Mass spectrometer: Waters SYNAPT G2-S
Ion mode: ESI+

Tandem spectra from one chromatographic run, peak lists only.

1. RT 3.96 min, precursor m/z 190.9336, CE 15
151.056 100
150.916 43
134.103 37
133.101 94
133.083 29
132.904 55
115.968 41
110.010 51
109.065 43
107.084 31
104.958 49

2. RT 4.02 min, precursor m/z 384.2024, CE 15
380.731 35
356.096 33
349.361 55
347.808 29
301.992 30
300.034 59
294.883 33
294.020 36
279.039 100
265.829 42
252.938 27
245.893 26
233.067 50
229.869 32
218.001 30
217.095 29
209.042 39
190.022 42
189.872 52
178.021 50
171.071 38
167.056 32
151.977 27
149.091 50
149.021 50
124.007 48
120.993 35
103.058 52

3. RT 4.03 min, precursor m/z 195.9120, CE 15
169.066 100
158.960 33
138.964 30
138.066 35
135.089 67
128.059 30
120.956 28
116.132 28
115.054 26
103.054 52

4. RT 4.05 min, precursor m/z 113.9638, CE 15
104.071 100
102.094 62
101.850 38
101.121 40

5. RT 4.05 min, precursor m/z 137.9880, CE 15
122.035 100

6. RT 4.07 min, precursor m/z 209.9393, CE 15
194.069 64
193.014 71
152.056 71
149.907 50
140.053 50
138.101 68
136.110 79
128.936 50
123.044 71
120.081 100

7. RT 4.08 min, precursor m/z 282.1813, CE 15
271.770 30
258.799 22
247.894 23
243.036 22
229.108 24
225.168 25
223.829 22
221.080 26
218.118 22
209.047 32
207.013 63
203.108 31
198.035 37
194.110 25
159.117 39
155.987 21
153.020 25
151.005 20
134.098 51
134.070 20
127.991 26
126.986 34
121.981 23
113.976 100
109.984 36
109.981 56
108.996 35
106.064 27

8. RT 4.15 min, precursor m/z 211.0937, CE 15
179.211 61
169.908 51
155.080 51
155.034 100
138.964 37
137.060 66
132.906 37
124.965 83
118.921 63
109.066 56
100.935 59

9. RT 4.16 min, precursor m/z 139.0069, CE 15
129.173 74
128.063 100
115.054 88
111.092 79
100.958 58

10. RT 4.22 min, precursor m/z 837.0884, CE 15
833.890 31
831.871 61
831.424 30
824.913 26
803.898 39
794.048 58
776.367 26
758.357 37
754.881 37
730.230 44
728.024 31
718.360 100
715.681 41
712.354 32
690.324 28
689.849 40
679.638 33
673.385 26
664.275 29
626.281 46
568.080 31
554.782 31
506.463 32
474.276 26
342.933 31
248.145 27
167.083 37
152.881 27

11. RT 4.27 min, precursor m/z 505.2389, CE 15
505.240 100
505.232 53
475.431 4
465.122 7
446.735 6
373.964 6
351.067 5
347.062 5
345.208 9
345.195 4
344.083 7
343.187 12
337.009 5
335.198 7
321.139 5
313.107 5
300.082 4
289.976 5
285.147 8
281.094 4
254.096 7
249.073 4
247.953 6
244.970 9
197.096 7
185.042 12
179.955 7
145.068 5

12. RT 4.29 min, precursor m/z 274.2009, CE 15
259.053 37
251.034 54
232.035 38
231.141 42
230.117 62
214.051 37
203.072 65
198.915 69
195.909 36
191.107 40
188.002 55
171.030 43
170.028 38
167.916 85
165.923 42
151.925 62
149.907 100
149.134 35
148.121 48
138.970 42
136.895 40
133.910 43
133.099 62
132.054 69
130.067 63
128.062 36
106.048 43
103.054 55

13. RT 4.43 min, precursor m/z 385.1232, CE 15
307.846 60
296.111 36
291.918 100
270.087 62
269.101 44
267.975 32
254.848 52
238.114 48
233.141 40
231.978 40
228.037 44
222.093 59
214.979 38
213.970 38
211.910 32
196.954 41
191.072 48
187.007 35
175.149 30
171.858 49
170.079 92
169.982 63
168.903 32
141.868 36
141.039 51
141.017 32
135.967 41
109.105 43

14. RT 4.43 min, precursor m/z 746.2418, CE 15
685.856 17
685.200 22
659.388 16
600.892 29
598.858 25
572.299 22
547.069 36
545.764 39
539.002 17
532.950 22
531.573 100
517.250 36
455.120 21
421.371 45
382.738 30
379.862 23
362.742 30
349.076 18
340.955 53
337.082 32
309.086 15
297.121 15
296.026 15
260.123 29
259.098 16
206.040 18
204.868 34
149.098 15

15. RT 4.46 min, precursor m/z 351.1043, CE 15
312.142 47
309.180 71
286.173 20
278.182 30
275.831 18
270.004 100
265.032 19
245.152 18
235.999 21
235.108 21
228.948 58
227.009 20
210.986 24
199.024 58
197.061 39
183.048 24
177.041 81
174.015 18
164.079 19
162.927 22
151.039 21
146.059 18
143.050 24
131.070 40
129.073 22
129.069 62
121.913 26
121.101 19

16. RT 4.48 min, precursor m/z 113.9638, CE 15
100.513 100

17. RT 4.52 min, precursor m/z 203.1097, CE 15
139.052 73
132.969 91
127.053 63
118.066 100
110.011 67
109.102 85

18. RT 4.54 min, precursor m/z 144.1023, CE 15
144.100 100
117.975 68
104.909 61

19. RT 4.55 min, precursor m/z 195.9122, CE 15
185.088 56
166.009 56
139.062 72
138.070 97
135.043 62
120.953 100
118.121 59
117.933 100

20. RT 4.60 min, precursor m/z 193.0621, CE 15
179.089 17
177.909 44
177.026 20
176.898 20
165.066 100
164.049 54
163.002 20
155.980 18
154.066 20
150.928 17
149.135 34
149.056 16
137.044 28
127.160 19
114.961 37
113.963 34
113.940 20
113.037 22
110.070 30
107.048 43
105.068 19

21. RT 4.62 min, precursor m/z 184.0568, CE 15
172.077 100
166.989 72
143.036 38
142.076 41
114.838 82
105.029 72

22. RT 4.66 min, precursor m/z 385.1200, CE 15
366.722 62
354.097 55
329.850 36
285.029 95
279.813 35
268.824 35
267.728 35
261.129 54
252.072 38
235.847 36
231.871 45
230.914 35
228.863 65
227.875 36
223.894 31
211.134 49
196.151 100
193.090 33
190.852 58
188.059 75
181.003 47
176.891 71
173.871 31
171.860 71
162.011 64
158.983 35
133.064 49
116.976 47

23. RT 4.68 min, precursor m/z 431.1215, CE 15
391.166 37
391.139 43
354.944 68
353.097 85
309.079 36
309.071 32
299.086 32
298.104 44
297.098 34
286.979 32
280.095 42
273.321 53
266.070 36
262.012 36
255.072 100
248.842 53
240.074 39
223.146 73
209.082 41
208.020 69
177.062 47
174.898 34
166.084 56
157.026 36
138.986 36
132.083 32
115.905 32
104.059 53

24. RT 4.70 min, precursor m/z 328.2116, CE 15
328.213 57
325.073 16
319.282 18
316.062 15
298.704 15
298.327 19
295.209 21
293.099 16
284.196 19
278.094 17
273.057 16
261.009 16
259.091 20
253.806 15
245.893 27
241.018 15
230.889 20
228.146 17
227.882 38
215.109 16
210.024 25
209.873 100
207.039 29
206.958 16
156.036 19
135.119 19
121.103 44
107.085 35

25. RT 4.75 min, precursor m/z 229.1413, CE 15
206.002 58
156.081 98
152.950 100
150.916 44
143.082 33
132.901 81
130.900 35
129.016 47
112.908 98

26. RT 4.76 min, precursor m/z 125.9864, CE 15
121.561 100

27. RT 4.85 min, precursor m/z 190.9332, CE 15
135.044 50
129.153 35
128.063 23
107.049 100

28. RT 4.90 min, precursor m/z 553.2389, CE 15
474.009 15
460.903 10
445.778 10
424.719 16
414.974 9
381.098 10
379.257 10
378.212 23
378.202 15
378.161 8
377.244 9
377.207 47
375.104 10
360.855 12
358.203 11
349.039 8
344.055 19
304.178 15
303.167 17
234.150 100
234.144 23
191.073 9
183.070 17
162.131 8
160.116 28
134.100 11
130.086 14
117.072 32

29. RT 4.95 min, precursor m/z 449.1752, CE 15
449.178 100
418.499 2
345.023 2
311.822 2
293.144 2
287.210 1
287.120 1
283.759 1
277.180 1
276.161 6
275.090 1
272.135 1
258.829 3
254.113 1
248.855 1
235.054 2
234.907 1
234.863 1
226.127 1
225.076 3
206.013 1
201.970 1
170.071 1
143.106 2
138.095 1
125.124 1
116.063 1
115.038 1

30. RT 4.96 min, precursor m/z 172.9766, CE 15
133.982 49
130.069 46
117.068 60
112.957 53
100.931 100

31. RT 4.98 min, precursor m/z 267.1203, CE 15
267.117 100
262.784 33
249.048 49
240.954 30
229.055 48
212.206 36
205.143 34
201.858 30
199.928 33
199.813 44
189.120 31
187.004 37
184.059 32
183.115 50
176.811 28
167.919 37
166.932 71
164.942 30
163.906 28
148.925 50
148.046 53
141.042 33
139.109 31
135.908 28
131.051 34
130.170 41
109.896 37
102.999 41

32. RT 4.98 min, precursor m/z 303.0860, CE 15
303.085 13
285.119 6
260.835 7
210.873 9
209.873 26
204.928 6
204.860 5
191.015 7
184.894 10
184.029 7
180.099 10
178.054 8
177.056 22
175.074 9
165.052 7
159.093 8
153.018 100
149.923 15
144.960 9
139.051 10
137.060 16
135.015 8
128.060 7
123.995 6
120.080 16
119.871 7
117.034 9
105.070 6

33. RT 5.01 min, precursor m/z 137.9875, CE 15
137.985 100

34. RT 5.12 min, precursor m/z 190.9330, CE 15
175.041 31
165.076 45
161.077 37
149.061 100
147.071 80
121.065 31
111.947 73
109.960 61
107.049 90

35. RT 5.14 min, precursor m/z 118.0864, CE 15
109.405 100

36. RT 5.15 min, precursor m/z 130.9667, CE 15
130.068 100

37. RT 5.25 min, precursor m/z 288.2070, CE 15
254.006 54
246.935 49
244.134 27
228.134 39
227.958 23
224.916 24
210.868 25
199.087 31
194.859 41
194.120 22
176.105 46
174.128 21
172.112 20
172.045 23
163.073 27
156.933 29
155.120 20
145.166 20
145.112 29
145.106 20
144.117 20
144.102 100
141.935 23
137.149 21
130.973 23
124.990 23
123.869 37
121.064 20

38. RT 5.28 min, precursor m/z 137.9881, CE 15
135.387 100

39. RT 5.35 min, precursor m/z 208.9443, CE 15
167.917 34
153.024 51
149.906 70
149.098 45
139.960 57
136.049 100
122.968 96
120.954 55
115.053 66
114.961 47
108.956 49

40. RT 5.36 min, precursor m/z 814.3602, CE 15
771.813 38
720.953 38
687.267 51
659.613 75
657.583 31
633.075 42
629.640 36
618.921 75
607.317 51
516.702 65
481.112 27
460.214 27
434.823 62
348.849 62
343.703 40
329.144 100
277.122 33
242.103 31

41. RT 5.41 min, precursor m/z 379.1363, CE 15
379.136 96
350.126 43
321.152 60
308.335 47
274.063 53
263.835 81
253.071 38
250.846 38
246.031 51
237.123 85
234.147 49
233.859 40
227.152 36
224.944 92
208.857 40
206.003 83
205.081 40
196.990 47
173.873 70
173.098 72
170.039 47
165.071 64
157.101 77
155.090 40
130.050 79
129.070 100
110.034 77
105.069 40

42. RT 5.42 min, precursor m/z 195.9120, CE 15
171.107 67
150.962 87
138.965 87
136.931 44
125.060 64
117.959 55
113.967 100
113.963 38
107.050 76
106.066 47

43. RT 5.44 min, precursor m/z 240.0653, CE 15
236.137 31
233.917 23
229.078 26
218.183 26
216.877 23
214.981 26
209.937 46
195.833 28
193.099 28
189.785 36
188.805 23
188.048 34
187.846 36
182.002 34
178.935 35
173.045 36
168.048 27
167.086 51
166.913 100
155.947 22
151.075 21
148.810 29
147.959 51
138.966 54
132.905 48
126.979 23
120.026 40
116.135 39

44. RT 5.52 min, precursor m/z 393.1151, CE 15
390.072 36
386.800 32
385.986 32
366.758 36
355.051 37
337.102 50
336.218 47
330.676 100
327.979 41
317.290 36
311.057 38
309.935 48
307.859 36
303.856 36
297.148 64
266.307 31
262.709 57
250.245 33
247.936 32
241.069 43
235.142 38
233.068 40
227.999 62
217.086 62
217.078 54
163.002 36
157.870 36
110.973 49

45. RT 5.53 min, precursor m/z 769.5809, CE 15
766.177 73
760.602 71
732.611 78
728.732 55
674.654 86
646.400 49
602.463 47
584.119 53
577.803 49
574.796 100
573.853 55
563.986 69
557.790 53
527.790 51
489.811 49
474.551 63
452.723 51
435.656 45
428.968 51
417.332 69
388.064 53
338.717 59
285.930 59
249.034 51
199.776 57
195.078 63
194.142 55
128.006 45

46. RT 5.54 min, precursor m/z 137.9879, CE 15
137.032 100

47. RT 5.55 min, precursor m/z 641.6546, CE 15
634.823 38
591.729 52
572.872 69
545.685 52
538.662 38
523.547 38
520.051 50
513.345 79
512.514 45
473.719 55
469.117 57
467.246 52
452.072 83
432.104 40
371.965 40
371.108 76
362.981 48
353.791 57
353.155 69
349.150 52
292.976 60
292.164 100
277.093 62
240.133 45
239.116 62
225.103 52
203.039 45
106.064 52

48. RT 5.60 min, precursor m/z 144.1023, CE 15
137.836 100

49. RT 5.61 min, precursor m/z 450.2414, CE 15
450.239 54
431.141 52
430.379 85
421.204 34
381.343 48
365.128 31
283.076 34
278.964 66
278.147 100
276.130 31
261.887 30
259.049 34
256.137 38
251.069 62
237.078 46
229.813 44
227.111 41
225.093 36
221.049 33
219.245 34
215.088 38
203.142 34
187.986 31
170.020 31
159.054 51
149.045 43
123.091 52
114.987 66

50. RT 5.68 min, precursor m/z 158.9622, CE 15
129.069 100

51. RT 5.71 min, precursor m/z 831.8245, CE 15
831.827 100
812.207 34
793.408 23
782.505 24
734.336 16
725.179 26
641.853 16
639.372 16
617.235 19
587.704 24
576.560 16
570.471 17
514.782 20
454.742 21
444.508 23
425.468 19
424.840 16
398.415 20
378.665 15
333.678 19
327.038 19
324.917 16
312.979 29
312.786 16
284.986 16
280.282 16
261.082 16
158.090 16
